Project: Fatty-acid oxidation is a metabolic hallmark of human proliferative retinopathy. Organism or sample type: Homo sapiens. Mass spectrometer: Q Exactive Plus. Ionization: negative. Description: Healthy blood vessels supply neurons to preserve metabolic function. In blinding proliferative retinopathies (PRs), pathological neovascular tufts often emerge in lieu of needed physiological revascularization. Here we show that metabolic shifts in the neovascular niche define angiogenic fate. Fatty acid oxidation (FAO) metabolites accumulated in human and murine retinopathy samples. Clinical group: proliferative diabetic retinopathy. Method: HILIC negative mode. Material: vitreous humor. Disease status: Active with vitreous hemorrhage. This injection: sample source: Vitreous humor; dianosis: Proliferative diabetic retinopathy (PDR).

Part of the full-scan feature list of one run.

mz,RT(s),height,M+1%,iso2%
409.071,234,2.4e5,-,-
604.897,234,1.9e5,-,-
320.971,234,1.9e5,-,-
362.982,234,6.7e5,-,-
129.017,234,6.2e5,-,-
365.045,234,4.4e5,-,-
487.283,234,3.7e5,-,-
447.048,234,3.2e5,-,-
153.017,234,2.8e5,-,-
512.312,234,2.6e5,-,-
250.081,234,2.6e5,-,-
522.296,234,2.4e5,-,-
254.034,234,2.1e5,-,-
184.005,234,1.9e5,-,-
597.366,234,1.9e5,-,-
423.003,234,1.6e5,-,-
501.299,234,1.6e5,-,-
515.323,235,1.3e6,24,-
143.032,235,1.1e6,-,-
555.356,235,1.1e6,33,-
280.979,235,1.0e6,-,-
327.068,235,8.9e5,-,-
529.338,235,7.6e5,33,-
329.128,235,5.9e5,-,-
498.297,235,5.3e5,-,-
174.002,235,3.6e5,-,-
341.084,235,3.5e5,-,-
444.985,235,3.5e5,-,-
571.350,235,3.5e5,-,-
583.350,235,3.0e5,-,-
439.081,235,2.9e5,-,-
581.371,235,2.7e5,24,-
538.327,235,2.4e5,-,-
250.968,235,2.3e5,-,-
117.372,235,2.1e5,-,-
237.036,235,1.8e5,-,-
355.016,235,1.8e5,-,-
474.995,235,1.8e5,-,-
689.417,235,1.8e5,-,-
283.086,235,1.7e5,-,-
540.307,235,1.7e5,-,-
598.398,235,1.6e5,-,-
313.052,235,1.7e6,-,-
524.312,235,6.0e5,28,-
567.356,235,5.8e5,-,-
557.335,235,3.7e5,-,-
282.976,235,3.3e5,-,-
241.031,235,2.6e5,-,-
584.382,235,2.6e5,-,-
472.281,235,2.2e5,-,-
277.005,235,2.0e5,-,-
269.088,235,6.6e5,-,-
169.989,235,3.7e5,-,-
338.938,235,3.5e5,-,-
273.012,235,2.4e5,-,-
325.005,235,2.1e5,-,-
395.055,235,2.0e5,-,-
243.002,235,1.7e5,-,-
162.996,235,1.2e6,-,-
168.078,235,7.4e5,-,-
198.976,235,7.1e5,-,-
310.989,235,5.8e5,-,-
392.993,235,5.4e5,-,-
165.042,235,4.5e5,-,-
341.000,235,4.3e5,-,-
286.945,235,3.6e5,-,-
173.032,235,3.5e5,-,-
312.986,235,2.5e5,-,-
226.924,235,2.2e5,-,-
370.945,235,2.1e5,-,-
394.990,235,2.0e5,-,-
163.991,235,1.8e5,-,-
262.990,236,1.6e6,-,-
232.925,236,6.1e5,-,-
212.065,236,2.9e5,-,-
368.948,236,2.6e5,-,-
130.051,236,2.5e5,-,-
256.934,236,2.3e5,-,-
258.931,236,2.2e5,-,-
249.976,236,1.9e5,-,-
133.051,236,8.9e5,-,-
144.067,236,5.2e5,-,-
340.935,236,2.5e5,-,-
371.011,236,2.2e5,-,-
270.975,236,4.4e5,-,-
288.986,236,4.1e5,-,-
117.976,236,2.5e5,-,-
177.023,236,2.5e5,-,-
288.942,236,2.3e5,-,-
162.002,236,2.2e5,-,-
344.904,236,2.0e5,-,-
283.041,236,6.9e5,-,-
74.025,236,5.1e5,-,-
228.986,236,4.9e5,-,-
199.805,236,4.9e5,-,-
163.061,236,2.7e5,-,-
374.914,236,2.4e5,-,-
380.815,236,2.3e5,-,-
376.912,236,2.2e5,-,-
203.020,237,1.5e6,-,-
